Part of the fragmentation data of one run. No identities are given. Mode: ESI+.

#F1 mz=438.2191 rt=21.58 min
| m/z | rel. int. |
|---|---|
| 109.064 | 26 |
| 120.043 | 13 |
| 121.058 | 4 |
| 303.155 | 37 |
| 304.154 | 5 |
| 376.223 | 3 |
| 394.234 | 4 |
| 395.236 | 2 |
| 436.275 | 3 |
| 438.223 | 100 |

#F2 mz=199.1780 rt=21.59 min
| m/z | rel. int. |
|---|---|
| 95.078 | 32 |
| 100.110 | 52 |
| 115.052 | 52 |
| 116.051 | 26 |
| 117.101 | 100 |
| 121.064 | 36 |
| 122.054 | 63 |
| 128.047 | 43 |
| 129.059 | 22 |
| 145.061 | 22 |

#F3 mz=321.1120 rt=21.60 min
| m/z | rel. int. |
|---|---|
| 91.048 | 14 |
| 95.080 | 16 |
| 120.042 | 18 |
| 123.075 | 13 |
| 180.987 | 15 |
| 277.165 | 17 |
| 302.185 | 59 |
| 303.137 | 66 |
| 304.145 | 15 |
| 319.184 | 100 |

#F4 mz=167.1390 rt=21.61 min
| m/z | rel. int. |
|---|---|
| 84.073 | 47 |
| 91.047 | 66 |
| 93.055 | 43 |
| 105.076 | 57 |
| 106.069 | 59 |
| 107.084 | 100 |
| 112.085 | 52 |
| 115.051 | 67 |
| 122.061 | 77 |
| 126.045 | 95 |

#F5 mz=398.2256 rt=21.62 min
| m/z | rel. int. |
|---|---|
| 98.094 | 75 |
| 105.065 | 41 |
| 121.025 | 19 |
| 319.135 | 100 |
| 320.149 | 24 |
| 321.140 | 43 |
| 337.144 | 28 |
| 353.181 | 31 |
| 381.186 | 19 |
| 396.318 | 96 |

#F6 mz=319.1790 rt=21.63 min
| m/z | rel. int. |
|---|---|
| 104.050 | 6 |
| 105.066 | 10 |
| 120.043 | 11 |
| 128.047 | 6 |
| 274.187 | 12 |
| 275.139 | 6 |
| 301.170 | 17 |
| 302.186 | 20 |
| 303.132 | 19 |
| 319.183 | 100 |

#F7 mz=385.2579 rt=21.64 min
| m/z | rel. int. |
|---|---|
| 136.972 | 10 |
| 154.990 | 7 |
| 173.000 | 7 |
| 308.975 | 30 |
| 353.197 | 9 |
| 354.211 | 16 |
| 355.212 | 14 |
| 369.233 | 47 |
| 370.237 | 20 |
| 385.259 | 100 |

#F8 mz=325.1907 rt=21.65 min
| m/z | rel. int. |
|---|---|
| 105.065 | 62 |
| 116.069 | 19 |
| 130.062 | 21 |
| 245.090 | 21 |
| 249.134 | 19 |
| 279.162 | 49 |
| 291.197 | 32 |
| 295.093 | 20 |
| 307.183 | 24 |
| 323.179 | 100 |

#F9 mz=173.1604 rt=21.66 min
| m/z | rel. int. |
|---|---|
| 96.038 | 17 |
| 97.058 | 5 |
| 102.048 | 4 |
| 115.052 | 9 |
| 117.100 | 38 |
| 118.097 | 5 |
| 130.058 | 5 |
| 130.159 | 100 |
| 131.078 | 7 |
| 131.163 | 10 |

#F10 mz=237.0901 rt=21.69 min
| m/z | rel. int. |
|---|---|
| 93.061 | 13 |
| 95.077 | 12 |
| 103.053 | 34 |
| 105.070 | 100 |
| 107.077 | 10 |
| 109.087 | 11 |
| 117.066 | 15 |
| 119.075 | 13 |
| 130.062 | 45 |
| 131.065 | 9 |

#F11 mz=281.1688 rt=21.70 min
| m/z | rel. int. |
|---|---|
| 95.080 | 29 |
| 117.054 | 38 |
| 119.085 | 25 |
| 131.076 | 26 |
| 140.051 | 50 |
| 149.023 | 29 |
| 167.065 | 41 |
| 263.067 | 39 |
| 265.141 | 34 |
| 279.156 | 100 |

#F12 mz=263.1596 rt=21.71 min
| m/z | rel. int. |
|---|---|
| 91.056 | 13 |
| 104.054 | 17 |
| 105.063 | 14 |
| 106.066 | 12 |
| 107.080 | 24 |
| 117.074 | 12 |
| 119.089 | 16 |
| 120.041 | 28 |
| 126.032 | 34 |
| 263.158 | 100 |

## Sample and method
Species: Streptomyces
Acquired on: GCT
Setting: marine sponge-associated
Material: bacterial culture isolated from marine sponge
Title: Streptomyces from around Sabang island
